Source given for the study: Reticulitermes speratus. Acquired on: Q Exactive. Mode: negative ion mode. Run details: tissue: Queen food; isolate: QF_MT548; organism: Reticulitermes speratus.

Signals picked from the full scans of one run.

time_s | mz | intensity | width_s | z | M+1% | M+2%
157 | 233.1554 | 3.6e5 | 3415 | 1 | 20 | -
160 | 285.9099 | 1.2e5 | 613 | - | - | -
162 | 307.8575 | 4.8e5 | 339 | - | - | -
166 | 447.1369 | 2.1e5 | 15 | 1 | 18 | -
168 | 420.2529 | 3.9e5 | 11 | 1 | 24 | -
168 | 374.2469 | 1.7e5 | 11 | 1 | 24 | -
170 | 660.7132 | 8.0e5 | 11 | - | - | -
170 | 469.7837 | 5.3e5 | 9 | 1 | 11 | -
170 | 529.8056 | 2.4e5 | 9 | - | - | -
170 | 500.7875 | 2.3e5 | 9 | 1 | 12 | 41
170 | 511.7950 | 2.2e5 | 9 | 1 | 24 | -
170 | 498.7873 | 1.2e5 | 30 | - | - | -
170 | 467.7882 | 1.1e5 | 9 | - | - | -
170 | 507.8013 | 1.0e5 | 9 | 1 | 21 | 52
212 | 365.8859 | 1.5e5 | 652 | - | - | -
212 | 660.7136 | 1.4e5 | 13 | - | - | -
212 | 469.7837 | 9.8e4 | 9 | - | - | -
223 | 293.1774 | 1.9e5 | 20 | 1 | 21 | -
235 | 352.8555 | 8.9e5 | 7 | 1 | 7 | 2
235 | 469.7838 | 6.5e5 | 7 | - | - | -
235 | 511.7953 | 3.7e5 | 7 | 1 | 22 | -
235 | 500.7874 | 3.6e5 | 7 | 1 | 12 | 30
235 | 529.8057 | 3.3e5 | 7 | - | - | -
235 | 348.8611 | 2.9e5 | 7 | - | - | -
235 | 390.8727 | 1.7e5 | 7 | - | - | -
235 | 467.7883 | 1.3e5 | 18 | - | - | -
235 | 507.8012 | 1.2e5 | 7 | 1 | 29 | 61
235 | 465.7894 | 1.2e5 | 10 | - | - | -
235 | 350.8600 | 1.2e5 | 7 | - | - | -
235 | 498.7878 | 1.1e5 | 7 | - | - | -
249 | 469.7838 | 3.1e5 | 8 | 1 | 13 | -
249 | 529.8057 | 1.7e5 | 8 | - | - | -
249 | 500.7877 | 1.4e5 | 8 | - | - | -
249 | 511.7956 | 1.3e5 | 8 | 1 | 28 | -
272 | 431.1866 | 1.4e5 | 11 | 1 | 23 | -
274 | 469.7837 | 1.6e5 | 12 | - | - | -
288 | 469.7837 | 2.5e5 | 7 | 1 | 14 | -
288 | 529.8056 | 1.1e5 | 7 | - | - | -
288 | 500.7874 | 1.1e5 | 7 | 1 | 18 | 41
294 | 336.8604 | 3.1e5 | 9 | - | - | -
320 | 469.7839 | 5.0e5 | 7 | - | - | -
320 | 660.7138 | 4.8e5 | 18 | - | - | -
320 | 529.8058 | 2.3e5 | 7 | - | - | -
320 | 500.7876 | 2.2e5 | 7 | - | - | -
320 | 511.7954 | 1.7e5 | 7 | 1 | 21 | -
321 | 256.9562 | 2.9e5 | 674 | - | - | -
362 | 265.1491 | 3.7e5 | 11 | 1 | 13 | 4
375 | 297.1544 | 1.0e5 | 23 | 1 | 25 | -
397 | 235.9267 | 4.4e6 | 7 | 1 | 4 | 2
397 | 500.7871 | 3.2e6 | 7 | - | - | -
397 | 352.8552 | 3.0e6 | 7 | 1 | 7 | -
397 | 231.9323 | 3.0e6 | 7 | - | - | -
397 | 469.7834 | 2.8e6 | 7 | - | - | -
397 | 511.7948 | 2.6e6 | 7 | 1 | 22 | -
397 | 249.9790 | 2.2e6 | 7 | 1 | 6 | 1
397 | 529.8054 | 1.9e6 | 9 | - | - | -
397 | 348.8611 | 1.5e6 | 7 | - | - | -
397 | 502.7827 | 1.1e6 | 13 | - | - | -
397 | 515.7897 | 1.1e6 | 11 | - | - | -
397 | 390.8727 | 7.7e5 | 7 | 1 | 23 | 7
397 | 441.7891 | 6.1e5 | 13 | - | - | -
397 | 467.7887 | 5.6e5 | 11 | - | - | -
397 | 362.8775 | 5.6e5 | 7 | 1 | 22 | 6
397 | 498.7909 | 5.0e5 | 7 | 1 | 14 | -
397 | 509.8003 | 4.9e5 | 7 | - | - | -
397 | 507.8010 | 4.5e5 | 7 | - | - | -
397 | 350.8598 | 4.3e5 | 7 | - | - | -
397 | 455.8049 | 4.0e5 | 11 | - | - | -
397 | 233.9314 | 3.4e5 | 7 | - | - | -
397 | 221.9474 | 3.3e5 | 7 | - | - | -
397 | 366.9075 | 3.1e5 | 7 | 1 | 16 | -
397 | 232.9319 | 3.0e5 | 7 | - | - | -
397 | 496.7935 | 2.9e5 | 7 | 1 | 40 | -
397 | 379.8653 | 1.8e5 | 7 | 1 | 18 | -
397 | 504.7822 | 1.8e5 | 7 | - | - | -
397 | 338.8762 | 1.5e5 | 7 | 1 | 8 | -
397 | 247.9838 | 1.5e5 | 7 | - | - | -
397 | 351.8701 | 1.2e5 | 7 | - | - | -
397 | 320.8660 | 1.2e5 | 9 | - | - | -
397 | 229.9380 | 1.2e5 | 7 | - | - | -
397 | 388.8772 | 1.1e5 | 7 | - | - | -
397 | 420.8436 | 1.0e5 | 64 | - | - | -
397 | 252.9174 | 1.0e5 | 7 | - | - | -
460 | 309.1757 | 1.3e5 | 11 | 1 | 17 | -
477 | 311.1702 | 3.9e5 | 25 | 1 | 19 | 4
524 | 469.7837 | 1.8e5 | 8 | - | - | -
524 | 390.8729 | 1.4e5 | 8 | - | - | -
524 | 500.7874 | 1.1e5 | 8 | - | - | -
545 | 469.7837 | 1.9e5 | 8 | - | - | -
545 | 660.7139 | 1.9e5 | 15 | - | - | -
545 | 500.7877 | 1.4e5 | 8 | - | - | -
545 | 511.7953 | 1.4e5 | 8 | 1 | 20 | -
545 | 348.8612 | 1.3e5 | 8 | - | - | -
545 | 529.8058 | 9.9e4 | 8 | - | - | -
552 | 421.2291 | 1.3e5 | 9 | 1 | 21 | -
572 | 231.9323 | 9.1e5 | 8 | - | - | -
572 | 352.8554 | 8.6e5 | 8 | 1 | 6 | -
572 | 469.7837 | 6.4e5 | 8 | - | - | -
572 | 500.7875 | 6.2e5 | 8 | - | - | -
572 | 511.7951 | 5.6e5 | 8 | - | - | -
